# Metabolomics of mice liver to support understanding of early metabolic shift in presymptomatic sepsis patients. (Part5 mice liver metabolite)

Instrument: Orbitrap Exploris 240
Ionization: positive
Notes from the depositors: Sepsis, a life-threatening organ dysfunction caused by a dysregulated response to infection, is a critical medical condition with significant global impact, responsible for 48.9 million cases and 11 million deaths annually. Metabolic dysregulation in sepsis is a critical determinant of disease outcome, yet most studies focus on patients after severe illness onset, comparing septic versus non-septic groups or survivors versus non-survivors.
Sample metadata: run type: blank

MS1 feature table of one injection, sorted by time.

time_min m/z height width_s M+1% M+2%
7.86 117.055 1.5e5 3 - -
7.87 281.174 2.0e5 10 - -
7.87 268.238 2.0e5 4 - -
7.87 365.303 1.9e5 14 - -
7.87 212.165 1.8e5 11 - -
7.87 125.096 1.2e5 13 - -
7.88 176.989 4.4e5 3 - -
7.88 116.107 1.8e5 61 - -
7.88 123.092 1.4e5 61 - -
7.89 244.206 4.5e5 3 - -
7.89 207.174 1.7e5 18 - -
7.89 153.091 1.5e5 43 - -
7.89 173.117 1.2e5 58 - -
7.90 223.117 1.9e5 81 - -
7.90 153.127 1.5e5 12 - -
7.90 283.175 1.3e5 54 - -
7.91 308.186 3.7e5 3 - -
7.91 174.128 1.5e5 82 - -
7.92 210.185 2.9e5 3 - -
7.93 264.194 2.5e5 3 - -
7.93 271.227 1.2e5 4 - -
7.93 181.159 1.2e5 3 - -
7.95 163.075 1.9e5 5 - -
7.95 263.889 1.1e5 8 - -
7.95 163.148 1.1e5 7 - -
7.95 116.071 9.7e4 5 - -
7.96 396.275 3.4e5 3 - -
7.96 221.117 1.6e5 3 - -
7.96 324.274 1.1e5 7 - -
7.98 277.179 3.4e5 5 - -
7.98 187.148 3.1e5 3 - -
7.98 255.136 2.3e5 3 - -
7.98 213.185 2.1e5 16 - -
7.98 179.107 1.7e5 9 - -
7.98 245.151 1.4e5 3 - -
7.98 255.195 1.1e5 3 - -
7.98 91.054 1.1e5 6 - -
7.99 427.317 3.6e5 3 - -
7.99 205.159 2.8e5 5 - -
7.99 240.196 2.1e5 3 - -
7.99 382.297 1.8e5 6 - -
7.99 481.325 1.6e5 3 - -
7.99 115.039 1.2e5 5 - -
7.99 427.267 9.9e4 7 - -
8.00 223.169 2.6e5 13 - -
8.01 285.206 3.1e5 5 - -
8.01 307.188 3.0e5 5 - -
8.01 194.115 2.2e5 59 - -
8.01 241.143 1.9e5 3 - -
8.01 226.141 1.4e5 59 - -
8.02 318.281 4.6e5 3 - -
8.02 304.894 4.3e5 90 - -
8.02 490.265 3.4e5 3 - -
8.02 267.195 2.8e5 6 - -
8.02 297.242 2.7e5 4 - -
8.02 313.077 1.9e5 7 - -
8.02 173.078 1.5e5 59 - -
8.02 333.300 1.3e5 5 - -
8.02 382.379 1.3e5 5 - -
8.02 553.408 1.2e5 9 - -
8.02 698.663 1.2e5 6 - -
8.02 217.068 1.2e5 51 - -
8.02 399.235 9.4e4 6 - -
8.02 265.179 8.7e4 7 - -
8.03 279.232 2.4e5 5 - -
8.03 287.233 1.9e5 3 - -
8.03 129.052 1.2e5 9 - -
8.03 168.919 1.1e5 68 - -
8.03 282.884 8.8e4 11 - -
8.04 117.091 1.4e5 37 - -
8.04 137.132 1.2e5 3 - -
8.05 196.170 1.6e5 85 - -
8.05 258.206 1.4e5 3 - -
8.06 319.175 3.8e5 3 - -
8.06 675.677 3.4e5 12 48 -
8.06 384.275 3.3e5 6 - -
8.06 210.185 2.4e5 3 - -
8.06 325.200 1.2e5 5 - -
8.06 99.080 9.6e4 11 - -
8.07 437.194 4.7e5 3 - -
8.07 119.085 4.2e5 3 - -
8.07 173.154 4.2e5 4 - -
8.07 184.170 3.9e5 3 - -
8.07 460.270 2.9e5 3 - -
8.07 271.188 2.6e5 5 - -
8.07 251.173 2.3e5 3 - -
8.07 281.138 2.3e5 3 - -
8.07 115.112 2.3e5 4 - -
8.07 321.315 1.9e5 20 - -
8.07 304.176 1.8e5 79 - -
8.07 217.106 1.8e5 27 - -
8.07 183.174 1.6e5 32 - -
8.07 400.264 1.3e5 9 - -
8.07 368.425 1.2e5 13 - -
8.09 381.298 4.1e5 58 - -
8.09 620.364 3.8e5 3 - -
8.09 697.658 2.0e5 12 - -
8.09 251.186 1.4e5 53 - -
8.09 236.072 1.0e5 9 - -
8.10 254.211 4.5e5 3 - -
8.10 267.157 1.3e5 5 - -
8.10 146.081 9.5e4 15 - -
8.11 214.253 4.7e5 4 - -
8.11 258.279 2.3e5 3 - -
8.11 167.091 2.3e5 87 - -
8.11 128.071 1.4e5 57 - -
8.11 88.112 1.3e5 53 - -
8.11 229.199 1.2e5 3 - -
8.11 476.307 1.2e5 5 - -
8.11 115.038 1.1e5 14 - -
8.11 127.112 9.3e4 5 - -
8.12 377.301 4.0e5 17 - -
8.12 331.217 3.3e5 3 - -
8.12 283.188 2.4e5 4 - -
8.12 175.148 1.3e5 9 - -
8.12 230.183 1.2e5 3 - -
8.12 338.363 1.1e5 16 - -
8.12 565.567 1.0e5 5 - -
8.12 520.333 1.0e5 9 - -
8.12 128.107 9.7e4 11 - -
8.12 518.813 8.5e4 6 - -
8.13 706.329 4.6e5 3 - -
8.13 143.070 4.3e5 3 - -
8.13 430.347 3.6e5 3 - -
8.13 111.044 3.0e5 3 - -
8.13 151.112 1.3e5 13 - -
8.13 115.075 1.2e5 26 - -
8.13 125.096 9.6e4 8 - -
8.14 177.127 3.7e5 4 - -
8.14 135.117 3.5e5 4 - -
8.14 253.141 2.7e5 5 - -
8.14 200.237 2.4e5 3 - -
8.14 149.132 2.2e5 5 - -
8.14 219.174 2.0e5 15 - -
8.14 226.217 1.6e5 3 - -
8.14 617.379 1.2e5 3 - -
8.14 167.143 1.2e5 7 - -
8.14 228.232 1.2e5 6 - -
8.14 341.305 1.1e5 5 - -
8.14 99.044 9.6e4 40 - -
8.14 193.122 8.2e4 5 - -
8.15 294.206 3.1e5 3 - -
8.15 153.127 2.8e5 4 - -
8.15 149.060 2.6e5 3 - -
8.15 239.200 2.3e5 5 - -
8.15 243.243 2.1e5 3 - -
8.15 221.190 1.7e5 3 - -
8.15 298.877 1.5e5 57 - -
8.15 271.227 1.2e5 9 - -
8.15 272.258 1.2e5 5 - -
8.15 427.267 9.6e4 5 - -
8.15 89.085 9.1e4 6 - -
8.15 193.143 7.5e4 7 - -
8.16 85.065 1.7e5 47 - -
8.16 102.128 1.4e5 78 - -
8.16 191.143 1.1e5 5 - -
8.16 98.096 1.0e5 41 - -
8.16 197.190 9.1e4 9 - -
8.16 211.133 8.5e4 6 - -
8.17 387.193 3.2e5 3 - -
8.17 182.009 2.1e5 3 - -
8.17 113.096 1.2e5 14 - -
8.18 399.236 1.0e5 5 - -
8.18 382.301 9.2e4 5 - -
8.21 252.172 3.5e5 3 - -
8.21 356.186 2.5e5 5 - -
8.21 219.138 1.9e5 5 - -
8.21 175.090 8.4e4 4 - -
8.22 223.075 3.4e5 3 - -
8.22 451.353 3.0e5 3 - -
8.22 344.243 2.4e5 3 - -
8.22 358.222 2.4e5 3 - -
8.22 327.217 2.1e5 3 - -
8.22 363.100 1.7e5 6 - -
8.22 253.216 9.0e4 8 - -
8.23 230.248 4.0e5 4 - -
8.23 90.091 1.4e5 57 - -
8.24 163.039 4.6e5 4 - -
8.24 129.127 3.3e5 3 - -
8.24 237.079 1.9e5 5 - -
8.24 217.162 1.8e5 9 - -
8.24 150.027 1.2e5 3 - -
8.24 134.959 8.7e4 7 - -
8.25 300.202 1.2e5 52 - -
8.25 215.093 1.1e5 11 - -
8.25 139.112 9.2e4 7 - -
8.25 97.101 8.6e4 6 - -
8.26 342.170 2.9e5 3 - -
8.26 600.698 1.0e5 4 - -
8.26 543.340 8.1e4 6 - -
8.27 536.339 4.5e5 3 - -
8.27 432.885 3.9e5 3 - -
8.27 299.078 3.2e5 3 - -
8.27 153.127 2.8e5 3 - -
8.27 452.870 2.7e5 3 - -
8.27 428.891 2.4e5 3 - -
8.27 343.209 2.0e5 3 - -
8.27 454.867 2.0e5 3 - -
8.27 378.813 1.0e5 53 - -
8.28 876.533 3.2e5 3 - -
8.28 290.209 2.3e5 5 - -
8.28 120.102 9.6e4 39 - -
8.28 281.210 9.2e4 6 - -
8.29 656.401 4.4e5 3 - -
8.29 243.195 2.1e5 7 - -
8.29 225.185 1.4e5 36 - -
8.29 221.190 1.2e5 5 - -
8.30 733.453 1.2e5 7 - -
8.32 167.143 4.5e5 3 - -
8.32 337.272 3.9e5 11 - -
8.32 711.441 2.5e5 4 97 -
8.32 245.100 1.9e5 61 - -
8.33 185.154 4.3e5 4 - -
8.33 279.195 2.5e5 3 - -
8.33 267.157 2.4e5 3 - -
8.33 285.206 1.3e5 5 - -
8.33 315.289 1.2e5 10 - -
8.33 244.227 1.2e5 6 - -
8.33 654.259 1.2e5 32 - -
8.33 128.107 9.3e4 5 - -
8.33 111.080 8.7e4 7 - -
8.33 200.128 7.8e4 18 - -
8.34 135.117 3.8e5 4 - -
8.34 121.101 1.6e5 37 - -
8.34 413.266 1.2e5 41 - -
8.34 176.972 9.9e4 13 - -
8.34 332.860 8.9e4 4 - -
8.35 964.585 3.4e5 3 - -
8.35 315.157 3.0e5 3 - -
8.35 460.782 2.4e5 5 - -
8.35 281.247 1.6e5 82 - -
8.35 97.065 1.3e5 30 - -
8.35 263.889 1.2e5 40 - -
8.35 97.101 8.7e4 11 - -
8.36 272.258 3.2e5 5 - -
8.36 288.253 2.6e5 6 - -
8.36 438.769 2.6e5 2 - -
8.36 277.180 2.5e5 5 - -
8.36 237.185 2.4e5 12 - -
8.36 416.756 1.9e5 4 - -
8.36 100.112 1.3e5 45 - -
8.36 366.865 1.0e5 31 - -
8.36 125.096 9.9e4 29 - -
8.37 211.169 4.5e5 10 - -
8.37 101.023 4.3e5 3 - -
8.37 119.034 3.8e5 3 - -
8.37 269.173 3.0e5 4 - -
8.37 392.244 2.8e5 3 - -
8.37 394.743 2.8e5 3 - -
8.37 157.086 2.7e5 3 - -
8.37 253.141 2.7e5 3 - -
8.37 198.185 2.4e5 5 - -
8.37 307.248 2.3e5 5 - -
8.37 295.226 1.2e5 31 - -
8.37 127.956 1.2e5 44 - -
8.37 399.235 1.1e5 29 - -
8.37 151.112 9.7e4 28 - -
8.37 149.961 8.6e4 25 - -
8.38 436.270 3.6e5 3 - -
8.38 116.071 1.5e5 60 - -
8.38 236.072 9.8e4 32 - -
8.39 146.974 9.6e4 28 - -
8.39 291.253 9.1e4 24 - -
8.39 99.080 8.3e4 23 - -
8.40 367.257 4.2e5 3 - -
8.40 725.522 1.4e5 23 - -
8.40 289.179 9.9e4 6 - -
8.40 113.096 9.1e4 12 - -
8.40 131.070 7.1e4 3 - -
8.41 104.071 1.3e5 5 - -
8.41 129.055 6.6e4 3 - -
8.42 330.227 3.0e5 3 - -
8.42 86.060 2.4e5 4 - -
8.42 296.222 2.3e5 3 - -
8.42 216.196 1.5e5 3 - -
8.42 281.117 1.4e5 3 - -
8.42 190.077 9.7e4 29 - -
8.42 137.096 9.1e4 22 - -
8.42 139.112 8.1e4 8 - -
8.44 183.102 4.4e5 5 - -
8.44 256.191 3.5e5 4 - -
8.44 165.091 2.4e5 4 - -
8.44 121.065 1.1e5 3 - -
8.44 359.291 1.0e5 3 - -
8.44 548.504 7.9e4 14 - -
8.45 368.301 4.2e5 4 - -
8.45 265.180 2.5e5 4 - -
8.45 315.157 1.6e5 3 - -
8.45 758.222 8.7e4 5 - -
8.46 289.194 2.6e5 3 - -
8.46 372.893 7.9e4 18 - -
8.46 282.204 6.2e4 4 - -
8.47 347.162 1.3e5 3 - -
8.47 179.107 9.7e4 25 - -
8.47 251.163 7.5e4 7 - -
8.48 165.055 4.1e5 4 - -
8.48 253.143 3.0e5 4 - -
8.48 197.081 2.4e5 4 - -
8.48 200.173 1.2e5 37 - -
8.48 235.133 1.1e5 3 - -
8.48 211.206 8.8e4 10 - -
8.48 313.330 6.6e4 6 - -
8.49 240.232 3.7e5 3 - -
8.49 293.175 1.6e5 4 - -
8.49 654.332 7.8e4 10 - -
8.49 281.210 6.7e4 8 - -
8.50 186.185 3.0e5 3 - -
8.50 279.195 1.4e5 4 - -
8.51 294.206 4.2e5 3 - -
8.51 315.135 3.5e5 3 - -
8.51 175.112 1.0e5 3 - -
8.51 103.075 9.5e4 11 - -
8.51 341.305 7.9e4 18 - -
8.51 565.355 7.4e4 19 - -
8.51 285.206 6.5e4 13 - -
8.52 320.243 3.6e5 6 - -
8.52 444.808 1.1e5 50 - -
8.52 399.272 1.1e5 3 - -
8.52 215.164 9.8e4 6 - -
8.52 427.267 8.7e4 22 - -
8.52 207.159 7.3e4 11 - -
8.52 70.073 6.5e4 10 - -
8.54 230.211 3.6e5 4 - -
8.54 327.253 1.6e5 3 - -
8.54 313.237 1.4e5 5 - -
8.54 335.220 1.1e5 5 - -
8.54 139.075 7.5e4 20 - -
8.54 241.180 7.3e4 7 - -
8.54 123.055 7.2e4 9 - -
8.54 340.348 6.8e4 5 - -
8.54 193.122 6.4e4 6 - -
8.55 594.396 1.6e5 3 - -
8.55 367.246 1.6e5 5 - -
8.55 142.159 9.6e4 3 - -
8.56 253.215 1.7e5 11 - -
8.56 382.296 1.7e5 5 - -
8.56 395.363 1.0e5 3 - -
8.56 281.173 9.9e4 4 - -
8.56 219.195 7.0e4 4 - -
8.56 125.032 6.7e4 4 - -
8.57 581.356 1.1e5 3 - -
8.57 139.112 9.0e4 12 - -
8.57 309.242 7.4e4 6 - -
8.57 89.071 7.0e4 3 - -
8.58 281.912 9.6e4 24 - -
8.58 441.298 7.4e4 9 - -
8.59 288.253 8.6e4 4 - -
8.60 114.066 8.7e4 22 - -
8.60 537.330 8.4e4 3 - -
8.60 503.822 7.3e4 15 - -
8.60 468.390 7.3e4 11 - -
8.61 134.959 8.8e4 22 - -
8.62 213.185 1.6e5 25 - -
8.62 543.340 1.0e5 12 - -
8.62 364.834 8.6e4 18 - -
8.62 521.328 8.0e4 11 - -
8.62 88.039 7.3e4 6 - -
8.63 241.216 1.7e5 20 - -
8.63 144.066 8.5e4 17 - -
8.64 247.167 1.8e5 4 - -
8.64 267.925 1.7e5 36 - -
8.64 298.207 1.1e5 21 - -
8.64 189.978 7.1e4 11 - -
8.64 565.855 6.8e4 7 - -
8.64 215.126 6.6e4 7 - -
8.66 337.246 1.4e5 6 - -
8.66 255.123 1.3e5 3 - -
8.66 125.032 7.5e4 7 - -
8.67 316.321 2.0e5 5 - -
8.67 83.060 1.4e5 59 - -
8.67 233.190 1.3e5 8 - -
8.67 323.917 6.0e4 7 - -
8.68 282.279 8.8e4 25 - -
8.68 440.870 7.7e4 6 - -
8.69 337.235 4.7e5 3 - -
8.69 382.295 4.5e5 3 - -
8.69 297.243 4.4e5 4 - -
8.69 332.280 4.3e5 3 - -
8.69 279.232 4.1e5 4 - -
8.69 315.253 3.6e5 4 - -
8.69 163.148 1.1e5 22 - -
8.69 434.852 8.6e4 7 - -
8.69 518.813 7.2e4 20 - -
8.70 698.263 2.8e5 57 - -
8.70 181.159 1.9e5 4 - -
8.70 477.301 1.1e5 6 - -
8.70 187.133 7.1e4 6 - -
8.70 265.179 6.7e4 4 - -
8.70 109.065 6.7e4 13 - -
8.71 211.133 1.1e5 22 - -
8.71 89.071 8.4e4 7 - -
8.72 225.132 1.0e5 32 - -
8.72 248.901 9.8e4 28 - -
8.72 499.314 9.0e4 11 - -
8.73 219.174 2.9e5 11 - -
8.73 186.185 1.8e5 5 - -
8.73 288.253 1.6e5 6 - -
8.74 163.075 3.2e5 4 - -
8.74 699.265 9.6e4 29 - -
8.74 285.298 8.1e4 20 - -
